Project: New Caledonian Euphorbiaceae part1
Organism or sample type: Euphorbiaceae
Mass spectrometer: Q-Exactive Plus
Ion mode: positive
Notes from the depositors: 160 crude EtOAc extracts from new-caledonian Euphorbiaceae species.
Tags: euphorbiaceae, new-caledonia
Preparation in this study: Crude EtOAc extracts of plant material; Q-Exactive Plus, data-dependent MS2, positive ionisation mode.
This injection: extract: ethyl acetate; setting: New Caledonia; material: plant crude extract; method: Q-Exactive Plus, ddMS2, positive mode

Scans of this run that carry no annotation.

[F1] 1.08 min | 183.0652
#m/z	relative abundance
55.0548	3
63.9557	6
68.9977	5
81.0340	9
83.0496	10
85.0289	32
95.0496	4
97.0650	5
102.9482	4
105.0338	5
107.0495	6
109.0650	11
113.9638	6
114.9482	4
123.0442	12
125.0598	3
132.9589	6
137.0597	100
137.9642	3
138.0629	3
151.0390	14
153.0546	7
154.9467	6
155.9746	15
165.0546	95
166.0578	4
177.9566	5
183.0651	85

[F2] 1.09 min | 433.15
#m/z	relative abundance
56.0412	3
175.0365	98
236.0652	7
274.0331	3
433.1472	100

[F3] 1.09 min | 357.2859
#m/z	relative abundance
69.0705	2
79.0547	1
96.0811	14
113.1075	5
114.0915	91
115.0950	2
131.1178	33
137.0598	3
191.0689	1
203.0704	2
209.1647	24
210.1489	3
226.1914	7
227.1752	100
228.1587	2
228.1789	5
244.2017	58
245.2063	4
297.1102	1
322.2484	14
339.2753	12
340.2590	34
341.2640	3
357.2858	50

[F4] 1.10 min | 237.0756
#m/z	relative abundance
55.0186	17
55.9350	8
64.9574	12
81.0341	26
97.0287	6
121.0651	5
137.0599	8
141.0544	13
149.0597	17
151.0758	9
153.0544	6
163.0750	17
165.0547	9
176.0468	5
177.0546	100
178.0591	7
179.0701	15
183.9112	10
190.0622	15
191.0701	30
192.9621	14
201.9229	6
207.0652	6
213.9221	15
219.0175	7
219.0653	33
222.0517	7
237.0748	12

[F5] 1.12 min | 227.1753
#m/z	relative abundance
61.0112	1
69.0705	4
79.0547	1
96.0811	28
97.0650	1
97.0844	1
113.1077	6
114.0915	21
115.0753	1
115.0947	1
139.0088	1
150.9510	1
165.0066	1
167.0035	4
167.0701	1
209.1647	13
227.1753	100

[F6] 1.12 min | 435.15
#m/z	relative abundance
69.0344	6
85.0290	27
87.0439	6
97.0285	15
123.0444	8
141.0547	8
153.0547	39
165.0547	86
177.0551	15
183.0652	100
184.0693	9
207.0647	8
219.0651	41
237.0744	14

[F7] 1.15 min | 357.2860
#m/z	relative abundance
69.0703	4
96.0810	14
113.1075	6
114.0915	84
115.0954	1
131.1179	31
209.1648	24
210.1483	2
226.1913	9
227.1752	100
228.1586	2
228.1786	5
244.2018	54
244.2267	2
245.2057	2
322.2490	12
339.2750	13
340.2590	28
341.2620	3
357.2856	47

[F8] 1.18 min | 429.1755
#m/z	relative abundance
59.0498	47
85.0288	42
95.0494	20
109.0651	15
111.0444	17
123.0443	24
125.0598	9
127.0756	9
129.0549	19
137.0597	78
143.0337	18
151.0750	55
153.0548	9
155.0701	22
165.0549	14
169.0861	61
177.0906	8
179.0704	20
183.0653	21
187.0752	20
191.0711	7
197.0809	9
205.0861	13
207.0654	24
211.0963	15
239.0909	100
259.1326	7
315.1239	16

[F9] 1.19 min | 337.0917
#m/z	relative abundance
61.0291	13
101.0238	15
131.0492	48
161.0596	8
169.0646	22
187.0388	69
187.0754	14
189.0544	24
191.0701	100
193.0863	17
197.0592	24
203.0700	8
204.0417	50
215.0703	27
217.0502	24
218.0567	21
219.0650	43
229.0855	12
231.0288	8
235.0594	22
243.0648	17
245.0437	44
245.0809	14
247.0964	17
260.0679	54
262.0469	36
275.0906	15
277.0701	72

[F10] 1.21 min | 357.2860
#m/z	relative abundance
64.9600	8
69.0704	1
86.0971	1
96.0810	13
113.1078	2
114.0915	89
115.0947	2
131.1178	27
209.1649	21
226.1910	8
227.1752	100
228.1784	5
244.2018	56
245.2040	3
268.8867	3
322.2491	11
339.2755	12
340.2596	33
357.2862	46

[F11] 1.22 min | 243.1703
#m/z	relative abundance
67.0548	2
84.9601	1
85.0653	40
86.0686	1
96.0812	1
113.0600	27
114.0915	100
115.0949	4
131.1179	14
140.0467	2
155.0702	1
181.0492	2
208.1330	3
225.1593	1
243.1710	1

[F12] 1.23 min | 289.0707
#m/z	relative abundance
79.0218	1
93.0338	5
111.0442	22
123.0441	36
127.0389	6
135.0440	100
136.0474	3
137.0232	4
139.0388	42
149.0231	17
151.0388	27
159.0438	1
163.0387	5
179.0338	1
201.0542	1
213.0541	3
215.0699	2
229.0496	1
231.0650	19
241.0491	5
243.0651	1
259.0598	8
261.0753	4
271.0590	4

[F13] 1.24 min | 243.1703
#m/z	relative abundance
85.0653	46
86.0686	4
96.0813	2
113.0600	29
113.1077	1
114.0637	4
114.0915	100
115.0949	13
131.1179	14
132.1218	2
208.1335	2
243.1703	1

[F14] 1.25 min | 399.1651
#m/z	relative abundance
69.0704	21
71.0860	22
95.0495	46
97.0650	39
109.0651	28
111.0443	23
123.0439	29
125.0599	15
129.0547	15
135.0804	61
147.0805	14
149.0600	14
149.0957	19
161.0961	18
163.0752	37
175.0754	20
177.0911	15
187.0752	100
191.0701	68
193.0860	36
207.1011	39
209.0807	44
238.0835	17
239.0896	42
243.1376	14
271.1326	17
317.1378	23
363.1432	15

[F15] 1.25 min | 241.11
#m/z	relative abundance
62.0191	1
84.9602	46
96.0810	2
102.9705	4
114.0916	8
121.0651	2
148.0518	2
151.0756	3
154.0622	6
162.9735	27
163.0752	2
164.0831	5
165.0907	2
166.0622	2
177.0546	7
179.0703	3
180.0780	5
180.9841	26
181.0858	100
182.0895	7
190.0625	2
192.0780	45
193.0819	5
195.1014	6
198.9951	2
208.0729	1
223.0960	5

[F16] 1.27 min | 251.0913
#m/z	relative abundance
55.0185	15
63.8843	5
121.0649	3
133.0648	3
145.0648	4
146.0726	7
150.0680	3
151.0753	15
161.0598	6
162.0672	8
165.0908	10
173.0600	3
174.0676	13
177.0909	20
178.0621	5
179.0700	12
189.0543	9
190.0619	7
191.0701	100
192.0734	7
193.0859	13
203.0699	4
204.0780	26
205.0857	25
220.0732	4
221.0802	4
233.0806	43
234.0849	4

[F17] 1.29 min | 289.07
#m/z	relative abundance
95.0499	2
111.0080	2
123.0444	100
124.0469	3
135.0443	4
139.0391	27
145.0285	4
149.0598	1
151.0391	7
159.0447	3
161.0600	1
163.0391	41
164.0427	2
177.0550	1
187.0392	6
197.0604	2
201.0549	1
205.0497	7
215.0704	2
225.0553	2
229.0494	1
243.0654	2
245.0446	15
253.0490	1
271.0603	2
289.0658	1

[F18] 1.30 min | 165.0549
#m/z	relative abundance
91.0548	3
119.0495	32
120.0528	1
123.0446	1
137.0599	11
147.0442	100
148.0474	4
165.0548	24

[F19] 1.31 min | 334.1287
#m/z	relative abundance
63.9788	100
90.9134	6
140.0421	7
196.0894	7
275.1104	68
276.1136	14

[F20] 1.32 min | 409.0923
#m/z	relative abundance
64.0810	3
123.0444	3
139.0390	9
161.0600	3
163.0391	100
164.0425	3
185.0602	2
189.0546	5
201.0542	2
203.0706	2
205.0499	2
213.0552	8
217.0498	4
225.0547	2
229.0498	2
231.0653	7
241.0497	24
243.0654	3
247.0603	27
255.0666	2
257.0447	21
258.0504	2
259.0604	63
260.0640	4
265.0501	2
271.0597	3
283.0613	2
409.0912	4

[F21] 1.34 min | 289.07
#m/z	relative abundance
63.9001	2
63.9038	5
95.0494	2
123.0441	100
124.0475	3
135.0439	4
139.0389	25
145.0284	4
151.0389	5
159.0439	3
163.0389	36
164.0423	2
187.0390	5
197.0593	2
205.0495	6
225.0546	3
243.0649	3
245.0444	11
271.0596	2
289.0701	3

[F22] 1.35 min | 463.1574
#m/z	relative abundance
205.0471	100
206.0508	6
266.0759	17
267.0838	2
283.9799	5
343.9973	1
463.1575	11

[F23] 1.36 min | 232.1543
#m/z	relative abundance
55.0550	6
69.0705	3
73.0652	1
79.0547	1
83.0496	3
96.0812	5
97.0652	2
101.0600	5
114.0915	100
115.0756	4
115.0949	4
132.1019	18
214.1436	26
215.1477	2
227.0229	1

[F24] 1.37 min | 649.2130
#m/z	relative abundance
85.0290	10
119.0494	18
123.0443	21
127.0389	2
135.0442	2
137.0596	100
138.0630	4
139.0388	14
147.0440	92
148.0479	2
149.0596	2
151.0390	5
151.0754	5
161.0597	2
163.0387	20
165.0550	8
167.0704	7
175.0760	2
179.0702	53
181.0497	2
191.0706	2
193.0493	19
205.0490	2
267.0661	2
287.0917	5
299.0913	20
311.0907	2
317.1009	4

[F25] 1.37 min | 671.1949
#m/z	relative abundance
203.0518	6
233.0402	1
321.0732	25
322.0755	1
339.0840	20
357.0943	58
358.0992	4
377.0828	2
381.1164	11
382.1185	1
395.0981	1
509.1414	5
519.1477	100
520.1513	10
671.1954	18

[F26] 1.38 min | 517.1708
#m/z	relative abundance
107.0494	3
119.0498	3
123.0442	100
137.0596	4
139.0391	16
147.0441	37
149.0599	8
151.0394	3
161.0597	9
163.0389	82
165.0547	32
167.0704	71
168.0745	4
175.0391	9
177.0548	29
191.0710	10
193.0500	18
201.0549	3
207.0656	10
209.0808	7
233.0814	11
234.9903	12
267.0656	3
269.0813	3
297.0761	8
315.0856	4
317.1028	3
329.1017	9

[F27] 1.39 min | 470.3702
#m/z	relative abundance
69.0702	3
96.0811	21
113.1075	8
114.0915	100
115.0755	1
115.0949	3
131.1179	19
209.1647	40
210.1489	4
210.1682	3
226.1911	19
227.1751	77
228.1593	12
228.1792	5
244.2017	44
245.2060	3
322.2485	31
323.2564	4
339.2752	12
340.2589	40
341.2605	3
357.2857	44
358.2889	6
435.3341	4
452.3595	18
453.3437	22
454.3487	3
470.3701	41

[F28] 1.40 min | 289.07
#m/z	relative abundance
95.0496	1
111.0078	2
123.0442	100
124.0467	3
135.0441	4
139.0389	27
145.0283	4
151.0388	6
159.0439	2
163.0389	39
164.0424	2
187.0393	5
197.0598	2
205.0494	8
225.0545	1
243.0651	1
245.0443	7

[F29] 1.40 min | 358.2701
#m/z	relative abundance
63.8848	2
63.8885	2
69.0703	4
79.0547	2
96.0812	15
97.0652	2
113.1076	4
114.0916	99
115.0757	3
115.0950	3
131.1180	1
132.1020	20
209.1648	20
210.1484	2
226.1915	3
227.1753	36
228.1594	100
229.1627	5
245.1859	48
246.1906	2
322.2487	8
340.2595	20
341.2428	30
342.2475	2
358.2701	33

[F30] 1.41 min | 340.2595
#m/z	relative abundance
69.0704	13
73.0654	2
79.0546	4
96.0811	74
97.0650	4
97.0844	2
113.1075	30
114.0915	85
115.0756	4
115.0948	2
132.1020	1
208.1806	3
209.1647	100
210.1483	2
210.1682	6
226.1912	11
227.1752	48
228.1593	11
228.1787	2
322.2487	31
323.2549	3
340.2593	65
